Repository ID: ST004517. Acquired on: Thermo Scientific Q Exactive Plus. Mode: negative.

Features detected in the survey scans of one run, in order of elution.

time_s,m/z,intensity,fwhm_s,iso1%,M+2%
550,146.9660,6.1e5,10,-,-
550,267.1239,5.1e5,4,17,-
550,416.1980,1.9e5,3,26,-
550,429.1951,1.8e5,4,27,-
551,321.1820,2.9e5,4,20,4
551,259.1817,1.9e5,4,16,-
551,367.1873,1.9e5,4,19,-
551,347.1613,1.9e5,3,19,-
551,466.2922,1.3e5,7,26,-
551,101.3910,1.3e5,4,-,-
551,139.1129,1.0e5,4,-,-
551,253.0508,9.1e4,3,-,-
551,303.1716,8.0e4,4,18,-
552,459.2249,1.9e5,6,25,-
552,1175.6870,1.3e5,3,61,20
552,637.2879,9.1e4,6,41,-
552,561.2551,3.2e5,4,31,6
552,929.5403,2.2e5,4,55,19
552,513.3434,1.6e5,4,31,-
552,980.5217,1.2e5,4,48,19
552,159.1027,1.1e5,4,-,-
552,951.5443,1.1e5,3,58,17
552,101.5026,7.8e4,3,-,-
553,497.3486,1.1e5,3,34,-
553,395.2106,8.1e4,3,-,-
553,971.5652,1.2e5,3,45,13
554,800.3969,1.9e5,3,46,13
554,531.2084,1.8e5,4,29,-
554,238.1086,7.0e4,4,-,-
554,607.2607,8.8e5,4,30,8
554,281.1031,3.5e5,4,15,-
554,101.9808,1.1e5,57,-,-
554,624.2507,1.0e5,4,27,-
555,350.0126,1.5e5,5,14,-
555,201.1133,1.9e5,5,11,-
555,464.0990,1.6e5,4,26,-
555,129.9758,8.8e4,115,-,-
556,146.9660,6.1e5,5,-,-
556,445.1901,2.2e5,4,24,-
556,255.0664,7.9e4,4,-,-
557,431.2108,2.7e5,3,23,-
557,393.1950,1.1e5,3,19,-
557,713.2874,9.0e4,5,33,-
558,301.1447,2.9e5,4,19,-
558,641.3192,2.4e5,5,37,-
558,533.2791,1.1e5,3,29,-
558,621.2400,8.9e4,7,31,-
559,146.9660,6.0e5,8,-,-
559,619.3138,1.1e5,4,41,-
559,443.1743,7.7e4,5,26,-
560,591.3090,2.8e5,2,-,-
560,639.3036,8.0e4,7,37,-
560,1015.5927,1.2e5,3,49,15
561,513.3434,5.3e5,4,31,5
561,418.2137,2.8e5,3,26,-
561,529.3385,1.5e5,3,36,10
561,545.2792,1.0e5,5,35,-
561,411.2389,9.4e4,5,23,-
561,605.2813,2.6e5,3,28,6
561,499.3280,1.3e5,3,31,-
562,257.0821,9.5e4,4,19,-
563,750.4649,8.7e4,3,56,-
563,559.2746,7.3e4,3,34,-
563,511.3277,2.1e5,3,30,-
564,489.2165,1.0e5,4,33,-
564,575.2343,1.8e5,3,34,-
564,587.2878,1.8e5,3,38,-
564,668.2767,1.3e5,3,40,-
564,621.3294,1.2e5,3,37,-
564,724.4245,8.3e4,3,35,-
565,431.2108,1.7e5,3,26,-
565,676.2960,1.3e5,4,38,-
565,654.3144,8.8e5,5,34,-
565,613.3003,3.5e5,5,37,9
565,594.3275,2.7e5,3,11,-
565,659.3058,1.6e5,6,43,-
565,397.2594,1.6e5,3,21,-
565,676.3342,1.4e5,4,43,-
565,627.2959,1.2e5,4,46,30
565,691.2438,1.1e5,6,44,24
565,330.1745,8.7e4,3,29,-
566,1183.6661,5.1e5,3,68,27
566,497.3122,1.4e5,6,36,-
566,296.1195,9.2e4,15,28,-
566,764.3739,7.8e4,4,43,-
566,445.1901,7.4e5,4,24,4
566,531.2999,3.2e5,3,36,-
566,551.2342,7.2e4,3,-,-
567,234.1136,2.0e5,3,11,-
567,1059.6199,1.4e5,3,49,20
567,393.1951,1.0e5,8,22,-
567,89.0244,8.9e5,182,-,-
567,453.2857,1.6e5,3,26,-
567,665.2670,1.2e5,6,27,-
567,407.2803,1.1e5,3,35,-
567,468.2137,1.1e5,4,35,-
568,91.0037,1.8e5,194,-,-
568,101.0244,1.7e5,183,-,-
568,649.2850,7.7e4,3,36,-
568,273.1247,7.1e4,4,-,-
568,1181.6500,6.5e5,5,67,-
569,451.1544,2.5e5,3,22,-
569,611.2849,4.3e5,5,36,-
569,625.2800,1.8e5,5,35,25
570,1179.6368,7.3e5,4,73,-
570,674.3189,1.9e5,5,46,-
570,657.2899,1.8e5,5,48,-
570,689.2271,1.6e5,5,41,14
570,649.3082,2.7e5,3,31,8
570,674.2808,1.0e5,6,42,-
571,483.3330,8.3e4,4,32,-
571,146.9660,4.8e5,6,-,-
571,656.3298,2.4e5,3,32,-
571,615.3169,9.4e4,3,35,-
572,750.4651,9.5e4,3,48,-
573,712.3035,1.0e5,3,28,-
573,1103.6277,1.1e5,3,54,21
574,619.2604,1.5e5,3,30,-
575,499.3277,6.8e5,3,29,5
576,146.9660,6.0e5,7,-,-
576,437.2545,8.9e4,4,29,-
576,398.2297,7.4e4,4,-,-
577,709.2925,7.3e4,9,38,-
577,551.2350,3.9e5,3,27,6
578,529.3387,2.2e5,3,31,6
579,429.1953,8.4e5,4,24,2
579,413.2547,2.3e5,3,24,-
579,693.3341,2.2e5,3,32,8
579,451.1547,1.7e5,4,20,-
579,487.2376,8.5e4,3,27,-
579,1147.6547,1.1e5,3,55,21
579,213.1134,8.4e4,5,16,-
580,431.2113,2.4e5,5,23,-
580,415.1793,1.2e5,4,25,-
580,491.2864,1.8e5,5,-,-
580,413.2006,8.0e4,4,20,-
580,448.2816,7.4e4,6,30,-
581,739.3395,8.1e5,3,37,11
581,497.3123,2.3e5,6,34,-
581,423.2755,1.0e5,6,-,-
581,457.2268,7.9e4,3,28,-
581,756.3518,7.5e4,3,42,-
581,229.1447,8.4e4,4,-,-
582,146.9660,5.8e5,4,-,-
582,515.2687,5.6e5,3,29,4
582,663.2871,1.3e5,3,35,-
582,469.2809,1.1e5,3,26,-
582,587.2882,9.7e4,3,38,-
582,605.2986,1.5e5,3,38,-
582,301.2022,1.0e5,3,20,-
583,415.1434,1.5e5,6,23,-
584,437.2545,7.1e4,3,26,-
585,527.3229,1.4e5,5,33,-
585,467.3015,9.4e4,3,27,-
585,1191.6818,7.5e4,3,61,27
586,737.3604,1.7e5,3,39,-
586,653.3393,9.5e4,25,-,-
586,273.1710,9.8e4,4,19,-
587,146.9660,6.8e5,3,-,-
587,149.0608,1.2e5,5,12,-
587,448.2818,1.0e5,3,26,-
588,451.1547,8.0e4,3,28,-
588,783.3884,7.3e5,3,39,10
589,439.2702,1.4e5,5,27,-
589,499.3281,1.8e5,4,29,-
589,277.1083,1.1e5,4,17,-
589,269.1397,9.0e4,5,13,-
589,587.2882,8.2e4,4,33,-
590,545.2793,2.2e5,4,30,-
590,707.3135,1.0e5,4,40,-
590,146.9660,5.9e5,3,-,-
591,413.2546,4.4e5,3,24,-
591,453.2858,4.4e5,4,27,4
591,466.1984,1.3e5,3,25,-
592,513.3435,7.1e5,6,30,6
592,529.3389,7.1e4,4,-,-
592,413.2007,1.6e5,4,25,-
593,781.4094,1.5e5,3,42,-
593,531.2636,7.6e4,6,33,-
593,497.3124,1.4e5,4,26,-
593,470.2586,1.1e5,3,37,-
594,287.1866,7.6e4,4,-,-
595,827.4159,6.7e5,4,40,12
595,445.1903,3.6e5,4,23,-
595,393.2648,3.5e5,4,25,-
595,359.1714,2.5e5,4,19,13
595,492.2779,1.7e5,4,37,-
595,421.2597,1.2e5,4,27,-
595,503.2325,7.6e4,7,30,-
597,551.2350,3.0e5,7,25,-
597,456.1700,9.8e4,7,29,-
597,751.3615,9.5e4,3,39,-
598,146.9661,5.4e5,3,-,-
599,429.1954,7.8e5,3,24,3
599,267.1241,1.1e5,6,19,-
599,860.4454,7.5e4,3,49,17
599,825.4371,1.4e5,3,39,-
600,565.3225,7.7e4,6,30,-
600,443.1748,3.9e5,4,23,-
600,469.2811,2.1e5,3,29,-
600,423.2756,8.9e4,4,29,-
601,411.2392,2.7e5,4,23,-
601,545.2795,1.6e5,7,33,-
601,457.2271,7.6e4,3,27,-
601,653.2830,7.6e4,5,34,-
602,513.3435,7.0e5,7,31,6
602,871.4691,5.7e5,4,43,13
602,397.1693,3.1e5,4,24,-
602,202.0512,3.0e5,5,12,-
603,415.2164,1.3e5,3,23,-
603,413.2007,1.2e5,3,23,-
603,303.1717,1.1e5,4,19,-
603,349.1771,1.0e5,3,15,-
604,146.9660,5.7e5,8,-,-
604,431.2112,1.1e5,3,22,-
604,795.3890,7.8e4,4,43,-
605,485.2216,3.7e5,3,26,-
605,481.3171,1.7e5,4,32,-
605,869.4894,1.0e5,3,51,-
606,379.2128,8.0e4,4,24,-
607,391.2492,8.7e4,3,25,-
608,915.4975,4.9e5,4,50,16
608,146.9660,5.7e5,10,-,-
608,475.2681,1.1e5,3,28,-
608,515.2685,1.5e5,3,29,-
609,473.2216,1.2e5,3,27,-
609,527.3229,8.6e4,5,31,-
609,497.3486,3.4e5,4,32,6
610,504.2929,3.6e5,3,25,-
610,483.3329,3.9e5,4,29,5
610,281.0883,2.9e5,4,7,7
610,499.3278,1.0e5,3,28,-
610,274.1451,9.6e4,4,17,-
610,235.0829,7.4e4,3,-,-
610,839.4405,7.2e4,4,48,-
611,470.2297,2.2e5,3,30,-
611,913.5182,9.1e4,4,48,-
611,411.2389,5.7e5,3,24,-
611,450.2975,7.8e4,6,-,-
611,428.2286,7.3e4,3,24,-
612,393.2648,9.4e4,3,26,-
612,478.2810,9.4e4,3,29,-
614,959.5078,4.7e5,3,45,15
614,431.1826,1.3e5,4,24,-
614,303.1716,9.4e4,3,19,-
614,349.1771,8.5e4,3,21,-
614,605.2982,6.9e5,5,37,-
614,529.2842,4.7e5,4,32,-
614,513.3437,3.2e5,6,29,7
614,547.2948,1.6e5,4,29,7
614,603.2828,1.0e5,4,39,-
615,381.2283,5.4e5,4,23,3
615,427.1796,4.0e5,4,23,-
615,373.1869,2.9e5,4,21,-
617,957.5291,7.8e4,3,48,-
617,511.3279,7.2e5,4,31,-
618,467.2651,3.6e5,5,29,-
618,464.3019,2.1e5,4,41,9
618,497.3125,1.2e5,5,29,-
618,313.1660,7.3e4,6,21,-
618,407.2806,2.2e5,4,24,-
619,421.2598,4.2e5,4,27,-
619,1003.5362,3.8e5,3,52,17
619,163.0402,1.8e5,5,10,-
619,485.1857,1.5e5,4,25,-
619,146.9661,5.7e5,3,-,-
620,450.2976,2.9e5,4,26,4
620,499.3283,1.2e5,4,34,-
620,517.2843,9.5e4,4,27,-
620,497.3487,5.6e5,3,28,6
621,146.9660,5.5e5,4,-,-
622,367.2127,9.7e4,6,23,-
623,178.9780,1.0e5,111,-,-
623,293.1033,9.7e4,4,15,11
623,399.1484,9.4e4,4,21,-
624,272.1294,7.0e5,4,17,-
624,1047.5638,3.0e5,3,53,20
625,381.2285,3.7e5,3,21,-
625,531.3001,1.8e5,5,25,-
625,693.3534,1.4e5,3,38,-
625,481.3174,1.1e5,4,28,-
626,146.9661,5.5e5,3,-,-
626,551.2351,3.7e5,4,27,5
626,653.3192,1.2e5,10,32,-
626,409.2235,8.5e4,6,26,-
626,607.3141,8.8e5,10,-,-
627,497.3125,2.1e5,4,25,-
628,453.2861,4.9e5,4,27,5
628,407.2805,4.0e5,3,26,4
628,146.9661,5.7e5,14,-,-
628,609.3299,3.5e5,3,34,7
628,482.2305,1.5e5,4,27,-
628,343.2129,7.9e4,8,20,-
628,429.1955,7.0e4,3,21,-
629,1091.5713,2.6e5,3,62,22
629,469.2811,1.0e5,5,28,-
629,514.2849,7.2e4,3,41,-
629,603.2831,1.1e5,4,42,-
630,608.3176,3.3e5,10,-,-
630,731.3864,1.0e5,2,44,-
630,215.1291,9.5e4,4,-,-
630,480.2144,3.0e5,6,27,-
631,605.2986,3.8e5,4,33,-
631,329.2337,9.1e4,4,20,-
632,253.1085,1.1e5,3,-,-
632,411.1850,9.2e4,3,25,-
633,413.2006,6.3e5,8,23,3
633,529.3386,3.2e5,3,31,6
633,483.3329,2.5e5,3,33,-
633,1135.5981,2.2e5,3,57,19
633,227.1291,1.3e5,4,13,-
634,497.3487,3.9e5,3,32,5
634,453.2861,2.7e5,3,28,-
634,321.1557,1.4e5,3,15,-
634,415.2165,1.9e5,4,24,-
635,513.2896,1.3e5,10,-,-
636,451.2704,4.0e5,4,28,-
636,511.3280,2.6e5,5,27,-
636,1047.5642,9.3e4,6,59,20
636,485.2217,7.1e5,4,25,3
636,527.3231,1.3e5,7,30,-
636,397.1692,9.6e4,3,19,-
637,271.1555,8.7e4,4,17,-
637,1179.6257,1.6e5,3,57,25
637,497.3125,1.2e5,4,31,-
637,423.2392,7.5e4,4,25,-
638,403.2704,8.5e4,4,23,-
638,482.2301,3.4e5,7,27,-
638,623.3089,8.2e4,8,40,-
638,499.3285,7.4e4,4,30,-
639,531.3002,5.7e5,4,29,5
639,315.1816,7.8e4,5,19,-
640,379.2128,6.8e5,4,23,-
640,485.1854,6.0e5,4,26,4
640,443.2112,1.3e5,4,28,-
640,405.2648,1.1e5,5,24,-
641,407.2804,8.0e5,3,26,4
641,453.2860,5.1e5,3,27,-
641,393.2649,1.4e5,5,30,-
641,331.1303,8.4e4,3,-,-
642,387.2027,5.0e5,4,19,3
642,439.2704,1.6e5,4,27,-
642,257.1662,1.3e5,3,19,-
642,395.1647,1.1e5,3,18,-
642,465.3224,7.7e4,4,31,-
642,301.1560,7.5e4,4,-,-
642,529.2843,6.8e5,5,32,-
642,215.1290,3.2e5,4,14,-
643,513.3435,5.8e5,3,31,6
643,357.0865,1.1e5,3,19,-
644,481.3172,6.1e5,3,30,6
644,605.2984,1.6e5,4,34,-
645,427.1796,1.2e5,3,27,-
645,653.3190,8.5e4,7,39,-
645,1135.5985,8.1e4,5,53,22
645,609.3297,3.7e5,4,35,9
646,425.2914,7.9e4,4,24,-
646,437.2544,7.3e4,7,22,-
647,547.2949,9.7e4,4,31,-
647,423.2754,1.6e5,3,25,-
647,497.3121,7.9e4,4,29,-
648,469.2808,4.5e5,3,26,5
648,499.3279,4.4e5,3,-,-
648,129.9758,1.2e5,107,-,-
648,473.3038,9.1e4,3,32,29
648,146.9660,6.7e5,11,-,-
648,500.3224,2.8e5,3,30,-
648,522.3438,2.1e5,3,33,-
648,421.2597,9.9e4,11,26,-
648,551.3214,8.3e4,3,36,-
648,545.2791,7.2e4,9,32,-
649,331.1302,1.1e5,4,23,-
649,223.1012,7.1e4,4,-,-
650,411.1848,8.3e5,4,21,4
650,415.1434,4.1e5,5,21,4
650,257.1662,1.1e5,4,17,-
650,395.1646,8.6e4,4,22,-
650,449.2545,7.7e4,4,20,-
651,467.2111,3.5e5,5,28,-
651,493.2243,2.3e5,4,24,-
651,611.3456,1.6e5,3,40,-
651,395.2440,9.7e4,7,-,-
651,556.2197,8.5e4,4,34,-
652,327.2179,2.4e5,4,18,-
652,499.3280,4.5e5,3,27,-
652,379.2128,1.5e5,4,24,-
652,315.1816,1.4e5,3,17,-
652,413.2008,1.2e5,4,24,-
652,399.1849,8.8e4,4,24,-
653,609.3295,5.1e5,6,36,-
653,248.0978,7.2e5,3,11,4
653,311.0935,1.6e5,4,-,-
653,655.3348,7.1e4,6,36,-
654,115.0401,2.5e5,4,5,-
654,177.0922,9.6e4,3,14,-
654,450.2977,8.9e4,3,24,-
655,527.2688,3.6e5,6,31,-
655,495.3330,1.5e5,4,28,-
655,603.2830,9.8e4,3,37,-
655,415.2163,2.5e5,3,23,-
